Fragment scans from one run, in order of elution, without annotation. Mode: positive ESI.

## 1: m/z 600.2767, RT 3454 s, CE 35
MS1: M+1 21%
582.332 683
581.728 210
568.320 278
550.353 154
525.322 200
471.291 950
453.323 999
439.324 168
420.333 114
291.220 540

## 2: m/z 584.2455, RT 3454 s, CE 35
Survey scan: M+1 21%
566.428 999
565.648 339
552.415 407
509.247 227
455.186 591
437.322 947
372.299 99
311.261 239
274.113 289
262.211 242

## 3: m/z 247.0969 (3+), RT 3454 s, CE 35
229.050 999
174.956 311

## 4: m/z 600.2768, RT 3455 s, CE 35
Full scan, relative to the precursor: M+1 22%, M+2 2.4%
582.216 627
568.216 292
550.436 141
525.380 178
471.214 845
453.349 999
439.315 140
420.253 82
368.273 107
291.196 468

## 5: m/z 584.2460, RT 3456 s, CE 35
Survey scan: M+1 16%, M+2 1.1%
566.293 999
565.409 221
552.239 496
509.342 249
455.261 490
437.275 709
372.302 188
311.244 263
274.184 222
262.176 260

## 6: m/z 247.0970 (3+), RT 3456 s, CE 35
229.056 999
174.980 338

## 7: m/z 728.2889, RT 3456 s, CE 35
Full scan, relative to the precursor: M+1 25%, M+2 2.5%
710.295 999
581.398 89
552.225 21
455.317 42

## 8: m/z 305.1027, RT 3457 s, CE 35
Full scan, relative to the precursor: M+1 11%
202.954 999

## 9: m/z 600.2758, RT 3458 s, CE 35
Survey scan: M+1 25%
582.279 575
581.431 91
568.298 244
550.252 142
525.233 181
471.220 944
453.384 999
439.263 104
368.137 139
291.215 423

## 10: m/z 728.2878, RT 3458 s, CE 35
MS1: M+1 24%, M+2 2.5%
710.318 999
581.360 84
455.391 42

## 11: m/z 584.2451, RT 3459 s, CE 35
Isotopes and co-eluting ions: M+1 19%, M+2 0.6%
566.390 999
565.435 260
552.453 334
551.823 153
509.196 235
455.305 555
437.279 827
311.280 226
274.134 254
262.089 217

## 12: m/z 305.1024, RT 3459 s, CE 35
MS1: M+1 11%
202.965 999

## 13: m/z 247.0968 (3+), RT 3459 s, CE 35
229.046 999
174.977 318

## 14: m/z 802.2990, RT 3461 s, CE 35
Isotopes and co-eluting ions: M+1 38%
784.351 898
783.483 190
673.350 184
655.261 999
637.368 80
627.438 97
580.211 180
457.324 145
343.264 71
277.157 78

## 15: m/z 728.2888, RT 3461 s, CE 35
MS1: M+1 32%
710.326 999
581.431 86
455.397 36

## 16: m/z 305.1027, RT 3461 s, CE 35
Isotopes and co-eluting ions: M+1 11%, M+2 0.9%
202.999 999

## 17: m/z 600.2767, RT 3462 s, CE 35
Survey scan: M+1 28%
583.351 732
582.437 303
526.270 264
472.260 954
471.189 640
454.308 999
453.319 534
428.242 335
292.188 256
291.234 355

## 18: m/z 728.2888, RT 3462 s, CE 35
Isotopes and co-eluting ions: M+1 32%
711.432 118
710.360 999
581.361 75
455.317 38

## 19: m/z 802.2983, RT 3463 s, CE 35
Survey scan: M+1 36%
784.326 999
783.518 228
673.235 176
655.207 942
637.300 93
627.337 95
580.286 194
457.264 111
343.200 61
277.187 67

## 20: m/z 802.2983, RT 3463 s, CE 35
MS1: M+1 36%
785.378 170
784.285 999
673.237 180
656.321 119
655.274 765
637.331 54
627.426 72
580.200 174
457.212 87
277.132 63

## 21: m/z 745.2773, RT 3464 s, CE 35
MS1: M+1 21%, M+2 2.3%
727.302 705
726.296 536
669.382 160
616.242 312
615.317 554
614.314 149
598.393 999
597.337 219
580.297 114
511.196 131

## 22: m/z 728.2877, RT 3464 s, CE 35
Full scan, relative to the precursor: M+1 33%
711.428 141
710.321 999
581.377 81
455.304 36

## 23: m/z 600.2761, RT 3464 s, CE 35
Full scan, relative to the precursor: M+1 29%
583.390 650
582.493 276
569.303 246
472.322 944
471.241 589
454.325 999
453.197 465
428.256 316
292.305 330
291.218 284

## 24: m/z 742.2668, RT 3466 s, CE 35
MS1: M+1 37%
724.319 402
667.249 342
649.343 102
613.270 999
595.237 225
572.314 291
527.287 58
510.347 71
445.291 52
433.272 226

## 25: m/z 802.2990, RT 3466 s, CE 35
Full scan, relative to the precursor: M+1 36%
784.360 999
783.672 306
709.216 93
673.334 136
655.330 702
654.534 126
637.488 58
627.438 67
580.396 151
457.254 86

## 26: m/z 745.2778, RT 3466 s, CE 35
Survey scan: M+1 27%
727.369 646
726.320 430
669.359 140
616.256 326
615.323 533
614.482 124
598.453 999
597.513 340
580.275 139
511.321 148

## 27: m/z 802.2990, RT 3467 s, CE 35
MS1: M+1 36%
785.419 162
784.313 999
709.257 64
673.221 133
656.432 115
655.262 665
637.402 38
627.272 44
580.210 134
457.281 56

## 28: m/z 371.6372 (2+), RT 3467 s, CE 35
613.334 543
590.237 999
461.227 450
363.273 662
362.528 454
340.231 596
334.247 196
322.652 223
152.993 254
130.001 299

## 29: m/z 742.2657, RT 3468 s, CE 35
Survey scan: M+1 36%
724.219 362
667.274 341
649.197 114
613.279 999
595.306 225
572.226 290
527.211 45
510.343 69
445.216 52
433.309 216

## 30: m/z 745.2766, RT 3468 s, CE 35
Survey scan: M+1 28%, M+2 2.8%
727.280 764
726.305 451
709.365 132
669.431 146
616.359 290
615.340 561
614.465 143
598.363 999
597.520 310
511.339 128

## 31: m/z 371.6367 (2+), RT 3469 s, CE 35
613.303 538
590.184 999
461.281 377
363.264 534
362.559 349
340.174 433
334.275 167
322.652 240
153.113 196
129.923 227

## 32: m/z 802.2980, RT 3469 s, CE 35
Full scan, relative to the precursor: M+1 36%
785.390 226
784.287 999
709.280 81
673.159 131
656.327 133
655.297 575
637.339 45
627.349 37
580.226 146
457.245 41

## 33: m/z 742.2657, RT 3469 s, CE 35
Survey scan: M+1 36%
726.280 128
725.325 416
668.315 321
615.398 197
614.350 999
613.469 223
597.336 112
596.331 266
573.256 224
434.271 137

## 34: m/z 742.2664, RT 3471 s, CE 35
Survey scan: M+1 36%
724.229 380
667.475 272
666.834 62
649.284 112
613.264 999
595.247 248
572.207 298
510.322 77
445.254 59
433.319 225

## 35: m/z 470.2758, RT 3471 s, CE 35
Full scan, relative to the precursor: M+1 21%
452.307 999
434.411 29
424.391 40
423.223 43
320.270 23
302.338 46
292.291 390
274.275 27

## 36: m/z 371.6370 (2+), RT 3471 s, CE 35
613.316 466
590.168 999
461.214 433
363.264 514
362.592 364
353.277 134
340.193 376
322.623 229
152.996 209
129.994 259

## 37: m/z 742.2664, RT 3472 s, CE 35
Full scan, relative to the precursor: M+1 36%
726.339 146
725.294 438
668.389 259
667.782 98
615.383 217
614.326 999
613.427 273
596.312 272
573.251 257
434.337 160

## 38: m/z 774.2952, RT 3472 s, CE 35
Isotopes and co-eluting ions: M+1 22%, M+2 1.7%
756.168 999
742.281 357
738.312 126
724.328 323
699.406 163
645.352 397
627.324 277
595.163 103
501.165 290
274.085 102

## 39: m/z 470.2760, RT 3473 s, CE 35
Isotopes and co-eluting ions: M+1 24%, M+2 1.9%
452.300 999
424.425 42
423.285 30
320.197 24
302.275 42
292.231 351
274.317 32

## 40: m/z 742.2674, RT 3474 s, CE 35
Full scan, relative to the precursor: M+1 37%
724.312 445
668.346 64
667.304 297
649.225 97
614.309 195
613.306 999
595.285 223
572.294 255
510.278 79
433.306 206

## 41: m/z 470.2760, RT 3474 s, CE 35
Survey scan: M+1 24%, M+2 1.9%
454.417 202
453.341 453
452.327 999
425.481 28
424.337 49
423.291 47
320.266 32
302.247 50
292.295 389
274.277 39

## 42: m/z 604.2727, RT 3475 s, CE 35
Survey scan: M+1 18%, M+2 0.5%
586.235 999
568.302 39
529.416 51
511.334 34
475.299 77
457.244 198
439.260 250
277.264 52
259.012 40
233.102 26

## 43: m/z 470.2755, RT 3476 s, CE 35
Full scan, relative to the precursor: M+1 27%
452.308 999
424.459 47
423.238 31
320.341 23
302.301 36
292.239 341
274.332 30

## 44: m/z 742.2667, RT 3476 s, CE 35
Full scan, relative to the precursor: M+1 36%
725.323 70
724.314 577
667.307 340
649.274 102
614.365 202
613.310 999
595.270 230
572.251 273
510.194 75
433.286 193

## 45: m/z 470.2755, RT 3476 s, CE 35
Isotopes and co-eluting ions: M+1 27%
454.429 150
453.323 299
452.312 999
424.372 54
423.279 44
320.297 31
302.235 37
293.280 83
292.275 346
274.219 34

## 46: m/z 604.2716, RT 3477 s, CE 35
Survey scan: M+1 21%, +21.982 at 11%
586.301 999
568.297 49
529.359 49
511.410 37
475.295 90
457.198 274
439.219 327
277.230 61
259.124 38
233.122 20

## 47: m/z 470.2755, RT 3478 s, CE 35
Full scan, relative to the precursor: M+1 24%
454.362 133
453.353 340
452.318 999
424.373 64
423.309 49
320.230 35
302.280 42
293.326 106
292.270 379
274.255 44

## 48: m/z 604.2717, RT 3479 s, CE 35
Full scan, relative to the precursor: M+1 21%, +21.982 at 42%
586.215 999
568.264 40
529.383 60
511.399 41
475.263 85
457.226 257
439.283 310
277.210 72
259.143 47
233.045 31

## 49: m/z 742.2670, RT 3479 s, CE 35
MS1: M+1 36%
725.359 140
724.308 754
667.333 293
649.259 97
614.282 251
613.316 999
596.343 95
595.300 265
572.257 269
433.268 200

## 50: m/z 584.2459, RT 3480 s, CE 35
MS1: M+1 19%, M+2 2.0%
566.327 999
565.548 153
552.416 88
509.263 185
455.369 161
437.383 246
436.763 90
420.300 98
414.272 102
404.270 80

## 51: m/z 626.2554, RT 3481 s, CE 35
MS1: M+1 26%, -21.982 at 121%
608.223 999
479.228 106

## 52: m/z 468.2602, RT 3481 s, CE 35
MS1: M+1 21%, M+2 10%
450.291 999
432.311 33
367.230 173
328.190 40
318.262 272
300.248 188
290.328 160
262.163 25
217.098 67
189.076 26

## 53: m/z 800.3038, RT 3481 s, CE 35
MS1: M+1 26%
782.404 999
738.523 52
725.373 20
707.425 71
679.361 21
671.200 184
653.289 395
596.236 22
578.318 87

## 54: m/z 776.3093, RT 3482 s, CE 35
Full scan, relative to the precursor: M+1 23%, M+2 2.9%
758.359 430
757.316 461
744.374 921
701.270 721
647.377 999
646.491 277
629.449 518
615.269 684
611.409 271
597.248 629

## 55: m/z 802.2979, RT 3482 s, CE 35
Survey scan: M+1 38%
786.313 999
785.303 713
711.371 81
710.276 58
675.351 126
674.220 108
657.373 277
656.367 291
655.217 79
582.302 49

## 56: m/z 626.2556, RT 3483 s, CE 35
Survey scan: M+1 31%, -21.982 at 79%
608.211 999
479.198 109

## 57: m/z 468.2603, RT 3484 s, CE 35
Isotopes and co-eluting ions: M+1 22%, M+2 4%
450.279 999
432.409 29
421.186 25
367.211 150
336.259 41
328.265 37
318.274 265
300.291 136
290.311 179
217.146 70

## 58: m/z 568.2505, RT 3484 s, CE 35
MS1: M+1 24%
550.161 999
532.421 29
506.360 78
475.286 225
474.457 58
421.373 258
403.319 41
400.222 27
388.367 81
241.205 26

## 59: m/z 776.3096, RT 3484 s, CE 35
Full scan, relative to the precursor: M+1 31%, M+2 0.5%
758.286 388
744.332 839
701.405 599
647.235 999
646.573 201
629.290 526
615.349 665
611.324 264
597.216 607
433.216 214

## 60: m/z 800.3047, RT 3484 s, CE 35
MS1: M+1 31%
782.355 999
781.713 82
738.460 52
707.319 84
671.452 143
670.835 50
653.335 368
652.702 35
596.194 21
578.272 81

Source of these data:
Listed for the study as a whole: Petroselinum crispum, blank sample
Instrument: LTQ-FT (Thermo Fisher Scientific)
Sample: treatment: cultivation shelf grown, 34S labeled; cultivar: Paramount; tissue: root; organism: Petroselinum crispum
Project: LC-MS analysis of parsley
